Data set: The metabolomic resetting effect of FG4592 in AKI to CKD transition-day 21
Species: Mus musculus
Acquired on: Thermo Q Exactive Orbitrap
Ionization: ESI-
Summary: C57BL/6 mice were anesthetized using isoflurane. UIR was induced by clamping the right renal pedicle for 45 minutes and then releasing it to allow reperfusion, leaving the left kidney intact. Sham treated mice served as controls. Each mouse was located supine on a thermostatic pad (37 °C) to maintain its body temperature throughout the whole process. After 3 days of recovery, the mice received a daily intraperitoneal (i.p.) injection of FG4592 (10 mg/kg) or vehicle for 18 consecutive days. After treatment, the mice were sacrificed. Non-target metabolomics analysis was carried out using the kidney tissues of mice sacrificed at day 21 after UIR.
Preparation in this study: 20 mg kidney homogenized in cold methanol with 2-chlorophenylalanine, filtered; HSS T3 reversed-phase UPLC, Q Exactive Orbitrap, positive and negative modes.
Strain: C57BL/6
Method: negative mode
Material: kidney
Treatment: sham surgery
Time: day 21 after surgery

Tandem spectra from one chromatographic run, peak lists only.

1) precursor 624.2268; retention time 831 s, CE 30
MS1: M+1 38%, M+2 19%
strong (>30%): 152.9948 196.8944
medium (5-30%): 78.9575 115.9193 141.9591 150.9789 178.8840 179.8912 180.8995 235.9189 236.9268 277.9554 283.2657 503.1883 520.1937 544.2142
weak (<5%): 82.9524 101.0228 114.9477 116.9269 143.0694 181.9066 192.0059 194.0225 196.9209 197.8945 218.9163 219.9222 259.9431 339.0788 437.2686 447.1611 463.1575 504.1943 519.1877 537.1961

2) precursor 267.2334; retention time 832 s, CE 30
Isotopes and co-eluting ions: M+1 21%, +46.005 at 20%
strong (>30%): 251.0600 267.2335
medium (5-30%): 223.0282 252.0611
weak (<5%): 59.0121 73.0278 90.9818 119.0518 155.8235

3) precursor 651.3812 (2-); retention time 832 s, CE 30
strong (>30%): 92.6732 100.0389 101.0230 119.0336 373.0542 1038.6897 1039.6871
medium (5-30%): 96.9678 113.0231 127.0395 142.0503 152.9949 175.1155 208.0177 241.0136 255.2334 256.2383 259.0229 283.2659 301.0352 305.2498 355.0462 437.2684 438.3934 480.3128 481.3183 762.6102 924.6609 925.6570 966.6638 967.6746 1040.6980 1082.6757 1083.6838
weak (<5%): 227.8600 1179.5050

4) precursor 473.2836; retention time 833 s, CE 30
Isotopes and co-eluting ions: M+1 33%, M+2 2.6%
strong (>30%): 473.2837
weak (<5%): 52.5856 52.5884

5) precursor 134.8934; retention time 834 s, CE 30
strong (>30%): 134.8935
medium (5-30%): 92.0240
weak (<5%): 90.0081 99.9243 107.0348

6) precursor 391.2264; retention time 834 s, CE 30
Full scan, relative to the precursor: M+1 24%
strong (>30%): 255.2334
medium (5-30%): 152.9948 256.2368
weak (<5%): 117.9715 391.2295

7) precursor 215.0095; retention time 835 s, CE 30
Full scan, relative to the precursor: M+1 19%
strong (>30%): 215.0096
weak (<5%): 59.0122

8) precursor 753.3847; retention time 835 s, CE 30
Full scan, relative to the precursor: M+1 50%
strong (>30%): 109.0645 153.0547 241.0119
medium (5-30%): 78.9574 152.9946 171.0654 283.2650 315.0490 599.3225 753.3832
weak (<5%): 96.9677 110.0676 223.0005 259.0225 269.2498 297.0385 303.2346 305.2487 306.2543 307.0594 419.2575 437.2707 469.1133 581.3111

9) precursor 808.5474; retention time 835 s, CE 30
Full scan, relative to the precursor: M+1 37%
strong (>30%): 152.9948 255.2333 281.2494 283.2656 303.2338
medium (5-30%): 78.9575 96.9678 209.0814 241.0116 256.2374 259.2443 284.2685 293.2127 301.2180 304.2371 327.2349 419.2574 437.2695
weak (<5%): 59.0122 137.0595 147.0808 168.0416 182.0219 229.1975 257.2281 282.2516 283.2976 294.2163 295.2265 329.2501 331.2647 391.2272 417.2418 435.2526 438.3041 581.3057

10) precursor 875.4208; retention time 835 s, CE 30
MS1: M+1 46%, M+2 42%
strong (>30%): 473.2838
medium (5-30%): 474.2872
weak (<5%): 116.9273 279.2331 281.2488 283.2405 303.2340 327.2321

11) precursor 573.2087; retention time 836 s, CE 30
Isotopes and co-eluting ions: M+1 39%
strong (>30%): 573.2096
medium (5-30%): 305.0850 368.0488 394.2354
weak (<5%): 57.9570 61.9865 152.9942 157.0860 247.9547 392.2397 393.2331 395.2391

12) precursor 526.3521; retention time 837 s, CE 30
strong (>30%): 152.9948 466.3313
medium (5-30%): 78.9576 153.9982 154.9991 438.2719
weak (<5%): 59.0124 61.9868 80.9619 96.9682 140.0107 168.0424 171.0057 196.0377 214.0486 230.1996 283.2417 284.2452 285.2490 327.2343 328.2372 329.2408 377.2467 437.2685 439.2746 467.3345
